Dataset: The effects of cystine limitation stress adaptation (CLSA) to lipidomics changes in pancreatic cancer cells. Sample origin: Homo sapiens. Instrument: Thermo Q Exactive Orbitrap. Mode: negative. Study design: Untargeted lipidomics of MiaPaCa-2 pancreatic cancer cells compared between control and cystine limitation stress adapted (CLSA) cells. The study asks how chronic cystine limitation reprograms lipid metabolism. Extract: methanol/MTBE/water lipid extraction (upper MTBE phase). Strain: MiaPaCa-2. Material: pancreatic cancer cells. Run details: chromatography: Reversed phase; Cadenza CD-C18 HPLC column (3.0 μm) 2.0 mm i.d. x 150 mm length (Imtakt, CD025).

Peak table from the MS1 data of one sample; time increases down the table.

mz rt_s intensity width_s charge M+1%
527.8724 1886 5.1e4 34 - -
292.9870 1888 4.7e4 14 - -
365.1824 1891 4.7e4 79 - -
257.9394 1893 4.4e5 112 - -
306.9195 1893 2.7e5 137 - -
442.8948 1893 2.1e5 106 - -
194.0829 1893 1.0e5 204 - -
379.2692 1893 7.8e4 83 - -
609.5608 1894 6.3e4 85 - -
459.8851 1894 5.9e4 42 - -
293.0066 1894 5.1e4 21 - -
225.0773 1894 4.9e4 18 - -
417.0008 1894 4.8e4 17 - -
367.2649 1897 9.9e4 176 - -
226.9633 1897 7.1e4 76 - -
274.9961 1897 6.9e4 60 - -
247.0010 1897 6.7e4 178 - -
241.0723 1897 6.3e4 33 - -
526.8558 1897 5.3e4 47 - -
465.2352 1897 5.2e4 34 - -
317.9661 1897 4.9e4 12 - -
444.8917 1899 7.3e4 76 - -
187.1348 1899 7.1e4 35 - -
512.8792 1899 6.7e4 52 - -
349.9126 1899 6.7e4 19 - -
424.3309 1899 5.4e4 10 - -
429.1778 1899 5.2e4 12 - -
333.9386 1901 3.6e5 104 - -
469.9139 1901 2.6e5 96 - -
166.0519 1901 6.2e4 26 - -
289.1661 1901 5.4e4 48 - -
213.0160 1903 1.0e5 76 - -
491.2140 1903 9.8e4 34 - -
505.2297 1903 7.1e4 26 - -
283.0806 1903 6.5e4 15 - -
593.2827 1903 6.5e4 38 - -
277.0932 1903 5.7e4 28 - -
551.2709 1903 5.2e4 28 - -
391.8973 1903 5.1e4 15 - -
401.9262 1904 2.9e5 94 - -
578.8712 1904 1.9e5 75 - -
389.1825 1904 1.5e5 61 - -
505.2660 1904 8.0e4 50 - -
149.0254 1904 7.8e4 24 - -
421.2088 1904 7.1e4 36 - -
160.9747 1904 6.7e4 30 - -
290.1330 1904 5.8e4 37 - -
730.8219 1904 4.9e4 12 - -
489.2344 1904 4.9e4 22 - -
465.1986 1906 7.6e4 10 - -
436.1916 1906 6.6e4 25 - -
537.2554 1909 1.2e5 42 - -
472.8829 1909 1.0e5 97 - -
431.1930 1909 9.5e4 65 - -
519.2449 1909 9.2e4 23 - -
401.1825 1909 8.7e4 34 - -
219.1032 1909 8.3e4 32 - -
420.1966 1909 7.5e4 50 - -
311.2021 1909 6.4e4 89 - -
553.8761 1909 6.2e4 19 - -
595.2983 1909 5.4e4 21 - -
510.8823 1911 1.9e5 77 - -
521.2609 1911 1.7e5 28 - -
509.2244 1911 9.1e4 49 - -
373.1875 1911 9.1e4 58 - -
580.8682 1911 7.8e4 17 - -
269.1032 1911 7.3e4 36 - -
756.8322 1911 6.6e4 42 - -
435.2244 1911 6.4e4 29 - -
793.8682 1911 6.0e4 44 - -
479.2142 1913 2.0e5 48 - -
461.2400 1913 1.2e5 23 - -
449.2036 1913 1.2e5 30 - -
621.8647 1913 7.4e4 11 - -
253.1449 1913 7.3e4 20 - -
689.8536 1913 6.6e4 45 - -
464.2230 1913 6.0e4 15 - -
156.9819 1915 1.2e5 48 - -
553.2501 1915 9.5e4 37 - -
461.2036 1915 9.3e4 41 - -
417.2138 1915 8.4e4 28 - -
611.2948 1915 7.9e4 14 - -
431.2294 1915 6.8e4 34 - -
301.0933 1915 6.6e4 16 - -
494.9117 1917 1.7e5 56 - -
741.8649 1917 1.1e5 51 - -
677.8839 1917 8.2e4 28 - -
549.2553 1917 7.6e4 11 - -
451.1829 1917 6.9e4 34 - -
533.2607 1917 6.8e4 20 - -
417.9002 1917 6.6e4 35 - -
186.0861 1917 6.3e4 32 - -
253.1085 1917 5.7e4 48 - -
605.8903 1920 1.9e5 57 - -
809.8533 1920 1.1e5 16 - -
152.0363 1920 9.4e4 22 - -
662.8337 1920 7.7e4 44 - -
699.3765 1920 6.8e4 31 - -
401.9139 1920 6.6e4 42 - -
311.2233 1920 6.3e4 28 - -
